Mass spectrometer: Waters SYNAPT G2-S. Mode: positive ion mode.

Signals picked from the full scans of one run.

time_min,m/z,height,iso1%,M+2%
9.35,685.2020,6.6e3,69,34
9.35,415.1992,6.1e3,-,-
9.35,375.2222,5.5e3,-,-
9.35,492.2582,4.8e3,77,-
9.35,197.0914,4.8e3,-,-
9.35,284.3305,2.6e3,-,-
9.35,355.0696,2.1e3,-,-
9.35,361.3648,2.0e3,-,-
9.35,281.0506,1.8e3,-,-
9.35,123.0557,1.8e3,-,-
9.35,346.3095,1.0e3,-,-
9.41,795.3263,3.0e3,-,-
9.41,420.1339,3.0e3,-,-
9.41,195.9940,2.2e3,-,-
9.48,306.0067,6.7e3,-,-
9.48,241.0946,4.4e3,-,-
9.48,701.4046,1.4e3,-,-
9.48,334.3373,9.3e2,-,-
9.56,526.9551,6.5e3,-,-
9.56,108.0116,6.3e3,-,-
9.56,222.0439,3.2e3,-,-
9.56,409.1819,1.6e3,-,-
9.62,156.0424,7.5e3,-,-
9.62,779.1452,3.8e3,71,-
9.62,381.2504,3.3e3,-,-
9.62,365.1560,1.7e3,-,-
9.62,160.9017,1.4e3,-,-
9.70,431.8672,5.6e3,-,-
9.70,189.9069,4.6e3,-,-
9.70,267.1096,4.2e3,-,-
9.70,249.0035,2.5e3,-,-
9.70,224.8209,2.2e3,-,-
9.76,351.0678,5.4e3,-,-
9.76,222.8229,3.1e3,-,-
9.85,697.7826,7.6e3,-,-
9.85,637.7425,7.3e3,-,-
9.85,441.7894,7.0e3,-,-
9.85,735.7183,6.9e3,-,-
9.85,793.7621,6.8e3,-,-
9.85,515.8615,6.7e3,-,-
9.85,539.7654,6.5e3,-,-
9.85,459.8961,6.5e3,-,-
9.85,559.8719,5.1e3,-,-
9.85,737.7188,4.2e3,-,-
9.85,834.6953,3.2e3,-,-
9.85,768.7406,1.8e3,-,-
9.91,102.0915,6.9e3,-,-
9.91,775.6528,4.5e3,-,-
9.91,764.6473,3.9e3,-,-
9.91,791.6843,3.6e3,-,-
9.91,820.7032,3.3e3,-,-
9.97,628.8228,8.0e3,-,-
9.97,808.6638,7.9e3,-,-
9.97,722.7234,7.8e3,-,-
9.97,550.6743,7.6e3,-,-
9.97,648.6507,7.6e3,-,-
9.97,528.7690,6.4e3,-,-
9.97,568.7038,6.2e3,-,-
9.97,488.8340,6.2e3,-,-
9.97,192.9066,6.1e3,-,-
9.97,724.7234,5.8e3,-,-
9.97,704.6168,5.5e3,-,-
9.97,664.6839,5.5e3,-,-
9.97,650.6490,5.2e3,-,-
9.97,292.8812,5.2e3,-,-
9.97,430.7923,5.2e3,-,-
9.97,666.6798,5.1e3,-,-
9.97,470.7276,5.0e3,-,-
9.97,766.6561,3.9e3,-,-
9.97,608.6379,3.2e3,-,-
9.97,710.6912,2.8e3,-,-
9.97,680.7667,1.7e3,-,-
10.05,372.7511,6.5e3,-,-
10.05,454.6961,6.2e3,-,-
10.05,590.6090,5.8e3,-,-
10.05,552.6723,5.1e3,-,-
10.05,592.6085,5.0e3,-,-
10.05,606.6407,4.9e3,-,-
10.05,786.5619,4.6e3,-,-
10.05,591.6085,4.1e3,-,-
10.05,804.5942,3.8e3,-,-
10.05,246.0037,3.2e3,-,-
10.05,510.6625,3.2e3,-,-
10.05,690.5819,2.7e3,-,-
10.05,646.5736,1.6e3,-,-
10.05,456.6955,1.5e3,-,-
10.11,688.5880,3.3e3,-,-
10.20,216.0628,2.8e3,-,-
10.20,365.1565,2.1e3,-,-
10.20,781.1454,1.9e3,-,-
10.20,283.0619,1.4e3,-,-
10.20,453.2076,1.3e3,-,-
10.26,822.3366,4.7e3,-,-
10.26,527.2432,2.7e3,-,-
10.26,755.7828,2.0e3,-,-
10.26,409.1811,1.9e3,-,-
10.34,168.0767,8.2e3,-,-
10.34,717.7202,6.3e3,-,-
10.34,124.0872,4.5e3,-,-
10.34,241.1544,4.5e3,-,-
10.34,118.0867,3.8e3,-,-
10.34,307.0437,3.6e3,-,-
10.34,192.1229,3.2e3,-,-
10.34,780.3917,2.1e3,-,-
10.34,816.3745,1.8e3,-,-
10.40,304.1978,6.2e3,-,-
10.40,260.1963,5.2e3,-,-
10.40,212.8517,4.7e3,-,-
10.40,102.0554,3.1e3,-,-
10.40,735.7997,2.9e3,-,-
10.40,208.1182,2.6e3,-,-
10.40,248.1490,2.5e3,-,-
10.40,269.0536,1.6e3,-,-
10.40,842.3601,1.3e3,-,-
10.46,283.1215,4.3e3,-,-
10.46,678.2878,2.8e3,-,-
10.46,171.1493,2.4e3,-,-
10.46,120.1023,1.4e3,-,-
10.46,701.4044,1.4e3,-,-
10.55,147.0766,7.0e3,-,-
10.55,824.8454,3.4e3,-,-
10.55,750.3676,1.4e3,-,-
10.61,232.0916,5.7e3,-,-
10.61,247.1283,3.3e3,-,-
10.61,276.1182,2.7e3,-,-
10.61,164.9886,2.4e3,-,-
10.61,825.0436,1.9e3,-,-
10.61,839.3522,1.4e3,-,-
10.61,514.5327,1.3e3,-,-
10.61,821.3802,1.2e3,-,-
10.61,280.0961,1.1e3,-,-
10.69,144.1022,7.4e3,-,-
10.69,474.7513,3.8e3,-,-
10.69,184.0910,3.2e3,-,-
10.69,712.4041,2.4e3,-,-
10.75,832.2363,7.9e3,74,63
10.75,677.2425,3.2e3,-,-
10.75,658.2678,2.9e3,-,-
10.75,670.2934,2.6e3,-,-
10.75,731.3780,2.4e3,-,-
10.75,612.1807,1.7e3,-,-
10.83,208.1694,3.3e3,-,-
10.83,687.1995,3.0e3,-,-
10.83,429.2440,1.6e3,-,-
10.83,281.0503,1.2e3,-,-
10.90,376.1957,7.3e3,-,-
10.90,578.3007,4.0e3,-,-
10.90,672.3533,1.4e3,-,-
10.96,480.9189,6.1e3,-,-
10.96,204.0862,5.1e3,-,-
10.96,116.0710,5.0e3,-,-
10.96,274.1023,4.5e3,-,-
10.96,126.0551,3.4e3,-,-
11.04,502.2080,3.6e3,-,-
11.04,286.1406,3.4e3,-,-
11.04,472.2830,3.3e3,-,-
11.10,627.1985,5.6e3,-,-
11.10,175.1189,4.6e3,-,-
11.10,367.1961,4.6e3,-,-
11.10,395.0571,4.4e3,-,-
11.10,279.6855,3.9e3,47,-
11.10,213.1234,3.5e3,-,-
11.19,102.0917,7.4e3,-,-
11.19,511.2963,5.6e3,49,-
11.19,263.1238,4.3e3,-,-
11.19,130.0868,2.8e3,-,-
11.19,421.1190,2.6e3,-,-
11.25,421.0829,7.9e3,-,-
11.25,684.1998,7.7e3,-,-
11.25,685.2010,5.9e3,-,-
11.25,220.0927,4.4e3,-,-
11.33,310.1753,7.9e3,-,-
11.33,629.8225,7.6e3,-,-
11.33,610.1813,3.9e3,-,-
11.33,240.2317,3.4e3,-,-
11.33,842.4116,2.3e3,-,-
11.33,297.1443,2.2e3,-,-
11.33,123.0557,1.8e3,-,-
11.39,300.2022,4.7e3,-,-
11.39,484.2743,4.2e3,-,-
11.39,833.3989,2.6e3,-,-
11.39,836.2346,1.4e3,-,-
11.45,392.0326,7.2e3,-,-
11.54,200.0404,8.3e3,-,-
11.54,332.8949,6.6e3,-,-
11.54,314.9020,6.2e3,-,-
11.54,354.8930,3.0e3,-,-
11.60,414.9535,7.4e3,-,-
11.60,822.7766,6.8e3,-,-
11.60,698.7653,6.2e3,-,-
11.60,687.7935,6.0e3,-,-
11.60,846.7365,5.9e3,-,-
11.60,267.0445,4.9e3,-,-
11.60,245.0633,2.7e3,-,-
11.60,420.8655,2.7e3,-,-
11.68,280.0922,6.0e3,-,-
11.68,749.3643,5.1e3,-,-
11.68,221.0184,3.0e3,-,-
11.89,177.1233,7.1e3,-,-
11.89,264.0891,5.3e3,-,-
